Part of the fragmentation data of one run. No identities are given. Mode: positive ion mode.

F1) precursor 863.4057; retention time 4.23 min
{"msms": [[173.119, 999], [201.114, 770], [272.147, 389], [325.171, 311], [373.189, 291], [183.139, 290], [243.095, 216], [211.135, 180], [453.220, 173], [129.095, 156], [552.279, 149], [171.104, 148], [355.179, 146], [228.122, 140]]}

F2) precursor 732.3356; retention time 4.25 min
{"msms": [[120.076, 999], [249.111, 825], [259.091, 775], [277.106, 745], [244.081, 668], [204.125, 666], [102.051, 549], [129.098, 549], [110.067, 544], [213.080, 482], [215.129, 480], [231.110, 477], [394.158, 410], [339.154, 408]]}

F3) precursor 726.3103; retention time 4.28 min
{"msms": [[129.097, 999], [244.121, 401], [240.126, 302], [226.112, 290], [200.131, 256], [544.186, 221], [213.078, 219], [120.076, 218], [294.172, 190], [344.116, 161], [183.143, 151], [129.062, 150], [130.102, 148], [314.158, 148]]}

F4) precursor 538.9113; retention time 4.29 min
{"msms": [[120.077, 999], [129.097, 703], [110.068, 557], [253.081, 494], [185.081, 492], [147.107, 406], [155.077, 362], [158.088, 324], [175.113, 314], [157.107, 302], [426.185, 298], [104.050, 280], [240.122, 274], [203.074, 270]]}

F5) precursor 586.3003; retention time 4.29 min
{"msms": [[129.097, 999], [226.145, 554], [175.113, 240], [110.067, 230], [229.146, 230], [155.109, 226], [136.068, 219], [173.122, 217], [183.104, 217], [358.136, 202], [211.131, 201], [104.046, 197], [236.114, 196], [201.116, 189]]}

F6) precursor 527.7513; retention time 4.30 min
{"msms": [[226.149, 999], [129.097, 957], [187.102, 675], [185.084, 547], [120.076, 500], [171.070, 487], [201.115, 487], [183.139, 461], [110.064, 440], [343.223, 394], [213.079, 382], [143.077, 371], [159.082, 320], [246.173, 313]]}

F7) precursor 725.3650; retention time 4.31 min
{"msms": [[129.099, 999], [200.136, 655], [183.148, 543], [325.180, 432], [211.141, 356], [195.108, 337], [126.052, 328], [722.836, 250], [228.131, 232], [240.132, 225], [438.262, 222], [579.615, 210], [514.581, 207], [110.071, 194]]}

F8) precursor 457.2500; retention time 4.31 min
{"msms": [[110.068, 999], [143.079, 580], [120.078, 571], [136.074, 469], [235.115, 453], [213.082, 401], [129.099, 374], [130.083, 367], [185.087, 360], [191.081, 338], [115.087, 333], [269.148, 313], [201.117, 310], [147.109, 301]]}

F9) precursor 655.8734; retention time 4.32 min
{"msms": [[129.101, 999], [217.079, 697], [231.094, 589], [175.116, 495], [294.139, 470], [312.145, 450], [226.146, 410], [330.161, 410], [438.240, 380], [136.073, 360], [262.133, 355], [218.075, 352], [102.053, 342], [361.196, 332]]}

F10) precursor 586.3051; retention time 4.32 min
{"msms": [[201.121, 999], [129.100, 579], [229.113, 503], [183.148, 476], [136.074, 467], [226.150, 395], [213.079, 340], [175.113, 330], [169.130, 318], [246.175, 305], [110.068, 295], [147.109, 284], [187.104, 276], [141.097, 274]]}

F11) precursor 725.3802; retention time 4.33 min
{"msms": [[200.139, 999], [183.151, 795], [129.101, 619], [167.121, 607], [325.186, 607], [126.057, 428], [211.144, 426], [175.118, 411], [136.075, 404], [228.134, 395], [579.299, 345], [155.084, 343], [514.589, 332], [547.276, 316]]}

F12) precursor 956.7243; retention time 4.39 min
{"msms": [[172.058, 999], [129.100, 625], [301.094, 450], [343.205, 433], [102.051, 430], [374.112, 374], [430.139, 334], [259.084, 295], [110.069, 290], [241.077, 275], [397.124, 264], [144.064, 259], [630.271, 253], [926.868, 246]]}

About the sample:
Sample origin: Homo sapiens
Mass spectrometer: maXis
Method: aqueous extract, maXis
Material: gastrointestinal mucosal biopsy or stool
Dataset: Human dataset
